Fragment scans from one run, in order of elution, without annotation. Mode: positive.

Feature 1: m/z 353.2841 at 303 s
77.004 <11>
95.015 <19>
117.073 <16>
131.087 <13>
295.285 <11>
313.292 <41>
331.304 <100>
332.308 <13>
349.317 <17>
353.285 <20>

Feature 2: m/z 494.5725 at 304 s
163.048 <7>
165.168 <8>
200.967 <10>
254.803 <8>
299.795 <8>
309.068 <7>
448.190 <8>
479.818 <7>
492.343 <7>
494.570 <100>

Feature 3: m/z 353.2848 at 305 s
75.026 <9>
117.072 <10>
131.089 <11>
147.083 <9>
295.284 <9>
313.291 <31>
331.303 <100>
332.305 <13>
349.315 <9>
353.285 <20>

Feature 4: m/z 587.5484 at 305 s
306.243 <9>
325.738 <7>
337.203 <13>
379.982 <11>
502.779 <8>
508.302 <7>
547.134 <8>
553.259 <8>
558.013 <11>
587.550 <100>

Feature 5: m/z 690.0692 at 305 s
366.767 <22>
367.285 <19>
376.281 <19>
522.428 <19>
522.923 <37>
523.417 <100>
523.915 <44>
524.416 <28>
524.911 <36>
525.409 <23>

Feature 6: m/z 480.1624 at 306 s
149.047 <27>
167.056 <21>
207.033 <23>
223.064 <77>
224.066 <27>
225.040 <27>
297.083 <38>
299.063 <100>
355.070 <20>
371.104 <27>

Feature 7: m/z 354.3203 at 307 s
77.004 <15>
113.078 <8>
131.090 <10>
147.086 <10>
313.293 <29>
314.299 <8>
331.303 <100>
332.308 <22>
349.314 <11>
354.319 <46>

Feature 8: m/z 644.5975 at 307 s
121.012 <22>
137.010 <38>
153.002 <15>
171.015 <21>
391.306 <74>
392.307 <28>
407.298 <28>
408.311 <14>
626.574 <14>
644.591 <100>

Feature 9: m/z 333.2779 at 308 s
89.064 <6>
97.010 <7>
116.973 <6>
151.096 <7>
206.893 <6>
273.978 <6>
303.183 <6>
308.214 <8>
331.294 <7>
333.279 <100>

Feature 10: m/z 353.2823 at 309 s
101.041 <16>
113.076 <19>
117.074 <15>
131.088 <26>
147.084 <21>
295.283 <16>
313.294 <34>
314.291 <14>
331.304 <100>
332.313 <22>

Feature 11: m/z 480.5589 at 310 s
231.174 <50>
244.946 <62>
256.299 <52>
268.130 <57>
299.087 <100>
344.035 <53>
371.092 <48>
418.786 <48>
441.194 <73>
477.825 <85>

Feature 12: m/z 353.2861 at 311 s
77.004 <18>
95.014 <12>
99.062 <29>
113.077 <16>
131.089 <28>
295.282 <19>
313.293 <49>
331.303 <100>
332.303 <18>
353.291 <16>

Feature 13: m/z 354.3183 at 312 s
77.004 <10>
113.077 <10>
131.088 <11>
147.085 <14>
295.277 <8>
313.293 <35>
331.303 <100>
332.306 <26>
349.315 <15>
354.320 <42>

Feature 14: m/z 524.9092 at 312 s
193.093 <25>
247.893 <32>
367.450 <52>
368.274 <26>
465.173 <27>
507.416 <44>
522.567 <59>
522.605 <100>
522.921 <40>
523.406 <28>

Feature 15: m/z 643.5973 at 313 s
121.012 <80>
137.008 <88>
153.003 <28>
171.015 <47>
373.291 <29>
391.306 <100>
392.310 <55>
393.306 <48>
407.299 <86>
640.581 <32>

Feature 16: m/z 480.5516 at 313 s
192.081 <6>
220.200 <5>
228.266 <5>
300.950 <5>
353.244 <6>
353.269 <8>
407.296 <5>
407.841 <6>
418.208 <5>
480.552 <100>

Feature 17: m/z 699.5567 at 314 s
254.822 <12>
353.266 <100>
354.267 <15>
367.263 <49>
368.272 <12>
369.279 <98>
371.281 <12>
429.281 <13>
455.291 <23>
697.568 <14>

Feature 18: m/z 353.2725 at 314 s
77.003 <8>
95.016 <7>
117.071 <8>
131.089 <13>
145.105 <7>
313.295 <43>
331.305 <100>
332.307 <19>
349.316 <7>
353.268 <67>

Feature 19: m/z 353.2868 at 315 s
75.026 <6>
77.004 <9>
111.062 <7>
113.078 <16>
117.076 <7>
295.282 <9>
313.294 <40>
331.305 <100>
332.308 <10>
349.313 <10>

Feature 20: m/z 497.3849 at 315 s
137.007 <6>
163.082 <6>
229.088 <7>
242.286 <7>
325.170 <8>
369.286 <6>
459.892 <7>
477.415 <6>
494.568 <100>
495.575 <56>

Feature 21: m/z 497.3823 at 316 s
231.158 <9>
287.150 <7>
359.274 <8>
367.805 <9>
369.280 <12>
494.468 <7>
494.564 <100>
495.528 <13>
495.575 <74>
497.381 <46>

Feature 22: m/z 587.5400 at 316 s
180.109 <67>
197.082 <100>
239.234 <73>
258.080 <69>
336.227 <80>
377.319 <67>
391.118 <84>
469.362 <96>
528.158 <82>
584.552 <80>

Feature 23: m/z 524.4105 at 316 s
117.070 <19>
136.026 <19>
326.236 <20>
358.763 <21>
366.769 <21>
367.268 <19>
378.776 <20>
507.421 <86>
508.429 <43>
522.598 <100>

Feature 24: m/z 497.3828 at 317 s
143.016 <6>
149.029 <9>
177.094 <10>
325.246 <6>
340.225 <6>
441.801 <8>
494.568 <100>
495.358 <7>
495.570 <58>
497.382 <42>

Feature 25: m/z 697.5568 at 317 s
367.265 <24>
368.274 <20>
368.790 <19>
369.277 <38>
371.279 <41>
455.296 <32>
456.297 <30>
694.619 <50>
695.627 <24>
697.565 <100>

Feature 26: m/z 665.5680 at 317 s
137.005 <13>
153.004 <13>
171.017 <15>
283.263 <21>
309.276 <16>
391.303 <23>
643.588 <100>
644.592 <45>
645.589 <19>
665.571 <33>

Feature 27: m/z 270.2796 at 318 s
85.092 <10>
96.971 <7>
110.133 <8>
191.002 <7>
210.007 <7>
229.072 <7>
270.282 <100>

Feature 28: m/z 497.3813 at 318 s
174.088 <4>
185.053 <4>
213.080 <5>
331.324 <4>
442.800 <5>
477.833 <7>
494.567 <100>
495.570 <30>
495.850 <6>
497.383 <28>

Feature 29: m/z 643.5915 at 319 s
118.998 <8>
121.014 <11>
137.009 <12>
153.002 <14>
171.013 <8>
373.304 <10>
391.308 <56>
392.310 <14>
393.312 <7>
643.589 <100>

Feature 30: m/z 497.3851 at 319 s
153.005 <12>
241.118 <7>
267.130 <9>
319.839 <8>
417.514 <8>
435.801 <7>
494.570 <100>
495.365 <12>
495.572 <52>
497.381 <62>

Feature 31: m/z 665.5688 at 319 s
121.016 <17>
171.013 <17>
283.255 <22>
391.309 <18>
392.311 <22>
393.321 <20>
507.415 <64>
643.592 <100>
644.595 <49>
665.569 <26>

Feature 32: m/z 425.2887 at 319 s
105.070 <4>
206.121 <3>
241.125 <3>
279.087 <3>
280.911 <4>
362.672 <3>
363.244 <4>
392.256 <4>
400.017 <3>
425.289 <100>

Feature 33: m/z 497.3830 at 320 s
285.266 <5>
449.697 <5>
475.386 <5>
477.824 <7>
494.566 <100>
494.831 <5>
495.436 <6>
495.570 <38>
495.837 <6>
497.382 <47>

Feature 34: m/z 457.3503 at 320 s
183.129 <8>
189.081 <10>
270.099 <9>
270.847 <7>
315.158 <10>
331.043 <10>
331.148 <13>
364.354 <7>
413.793 <9>
457.347 <100>

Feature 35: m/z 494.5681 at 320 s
198.946 <4>
216.078 <5>
274.154 <5>
402.287 <5>
431.205 <4>
441.799 <7>
442.798 <5>
459.811 <11>
460.065 <4>
494.567 <100>

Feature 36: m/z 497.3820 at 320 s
158.073 <5>
269.196 <5>
344.159 <5>
494.297 <10>
494.505 <12>
494.571 <100>
495.309 <8>
495.567 <61>
495.837 <7>
497.386 <92>

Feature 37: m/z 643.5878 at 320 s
121.012 <21>
122.018 <6>
137.011 <8>
153.002 <9>
171.013 <9>
391.306 <34>
392.313 <9>
625.580 <6>
641.484 <15>
643.588 <100>

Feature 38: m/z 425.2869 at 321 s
80.946 <45>
161.142 <43>
184.895 <44>
205.157 <43>
322.227 <66>
330.109 <40>
353.168 <51>
405.206 <47>
411.212 <50>
425.283 <100>

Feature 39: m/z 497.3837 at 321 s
206.132 <5>
240.079 <6>
301.156 <6>
399.805 <6>
452.240 <6>
494.251 <6>
494.565 <100>
494.762 <6>
495.570 <55>
497.383 <57>

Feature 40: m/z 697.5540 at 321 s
188.034 <17>
368.266 <19>
369.277 <47>
455.302 <56>
456.305 <50>
457.301 <26>
693.616 <37>
694.607 <38>
695.623 <39>
697.560 <100>

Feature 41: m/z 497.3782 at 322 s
401.191 <6>
441.806 <6>
475.405 <7>
477.832 <6>
494.520 <8>
494.565 <100>
495.346 <14>
495.571 <69>
495.834 <11>
497.383 <85>

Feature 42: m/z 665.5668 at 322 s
121.013 <12>
153.007 <19>
283.263 <20>
311.290 <27>
391.303 <30>
393.313 <15>
643.589 <100>
644.595 <30>
645.604 <16>
665.572 <65>

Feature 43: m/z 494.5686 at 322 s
90.978 <3>
121.011 <3>
162.904 <3>
253.766 <3>
299.146 <3>
335.183 <4>
450.325 <3>
490.779 <3>
492.377 <4>
494.568 <100>

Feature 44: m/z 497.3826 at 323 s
223.123 <7>
226.223 <5>
454.315 <6>
494.567 <96>
495.176 <4>
495.250 <7>
495.352 <6>
495.569 <65>
495.842 <7>
497.382 <100>

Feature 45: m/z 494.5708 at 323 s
121.013 <4>
221.100 <4>
270.312 <7>
270.863 <3>
308.828 <4>
332.225 <4>
388.352 <4>
410.948 <4>
475.824 <4>
494.567 <100>

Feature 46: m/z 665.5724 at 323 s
121.015 <25>
137.008 <30>
153.004 <25>
311.296 <27>
391.306 <40>
507.417 <28>
643.592 <100>
644.583 <31>
645.588 <30>
665.572 <40>

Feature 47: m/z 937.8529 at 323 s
179.004 <13>
180.982 <8>
194.997 <8>
197.009 <9>
198.015 <8>
256.826 <10>
451.271 <11>
616.846 <8>
786.444 <9>
937.865 <100>

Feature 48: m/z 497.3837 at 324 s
159.122 <7>
242.287 <7>
441.796 <15>
464.780 <7>
475.391 <15>
494.565 <100>
495.304 <7>
495.570 <61>
495.847 <8>
497.380 <61>

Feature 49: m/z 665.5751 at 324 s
121.011 <27>
137.007 <19>
153.003 <33>
283.265 <22>
391.303 <39>
392.308 <26>
393.310 <23>
643.588 <100>
644.592 <33>
665.573 <95>

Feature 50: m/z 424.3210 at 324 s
140.069 <6>
181.088 <8>
239.968 <7>
361.215 <4>
376.329 <4>
380.154 <5>
382.712 <5>
424.323 <100>

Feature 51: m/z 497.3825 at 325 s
205.111 <6>
389.233 <6>
441.218 <5>
459.804 <6>
494.568 <100>
495.245 <5>
495.322 <5>
495.571 <60>
495.836 <6>
497.387 <92>

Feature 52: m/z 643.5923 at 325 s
121.014 <30>
137.009 <18>
153.004 <8>
171.015 <9>
373.295 <8>
391.309 <35>
392.307 <8>
407.307 <6>
640.591 <7>
643.588 <100>

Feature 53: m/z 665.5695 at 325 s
121.015 <18>
137.009 <27>
139.043 <11>
171.014 <17>
391.310 <26>
507.414 <28>
643.592 <100>
644.590 <87>
663.474 <21>
665.574 <99>

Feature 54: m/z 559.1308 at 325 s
195.071 <4>
216.925 <5>
232.784 <4>
233.117 <4>
285.010 <5>
357.063 <8>
358.071 <7>
374.100 <6>
557.341 <5>
559.132 <100>

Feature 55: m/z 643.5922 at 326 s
121.015 <18>
137.007 <34>
138.009 <11>
171.014 <18>
373.297 <9>
391.308 <94>
392.318 <18>
407.299 <13>
641.477 <11>
643.585 <100>

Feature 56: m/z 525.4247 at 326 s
331.309 <10>
332.308 <11>
366.766 <17>
439.308 <13>
507.414 <29>
522.595 <93>
523.308 <10>
523.413 <10>
523.606 <55>
525.425 <100>

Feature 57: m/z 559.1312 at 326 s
223.068 <2>
227.047 <1>
301.059 <1>
356.073 <1>
357.067 <2>
358.067 <1>
371.109 <1>
373.104 <4>
374.101 <2>
559.133 <100>

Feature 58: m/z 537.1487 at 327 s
223.065 <67>
225.043 <22>
266.999 <16>
285.009 <35>
299.062 <22>
355.072 <100>
356.074 <37>
357.067 <25>
371.103 <78>
373.095 <20>

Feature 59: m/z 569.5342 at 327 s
246.174 <3>
284.094 <3>
311.291 <3>
379.272 <2>
387.236 <3>
390.272 <3>
468.167 <3>
551.863 <3>
552.531 <3>
569.534 <100>

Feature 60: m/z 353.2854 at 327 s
75.024 <14>
77.006 <13>
99.063 <12>
117.075 <9>
131.089 <17>
313.292 <40>
314.297 <13>
331.305 <100>
332.309 <33>
353.284 <97>

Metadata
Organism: Homo sapiens
Mass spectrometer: maXis
Sample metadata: run type: standard
Study: DrugMetabolism
Keywords: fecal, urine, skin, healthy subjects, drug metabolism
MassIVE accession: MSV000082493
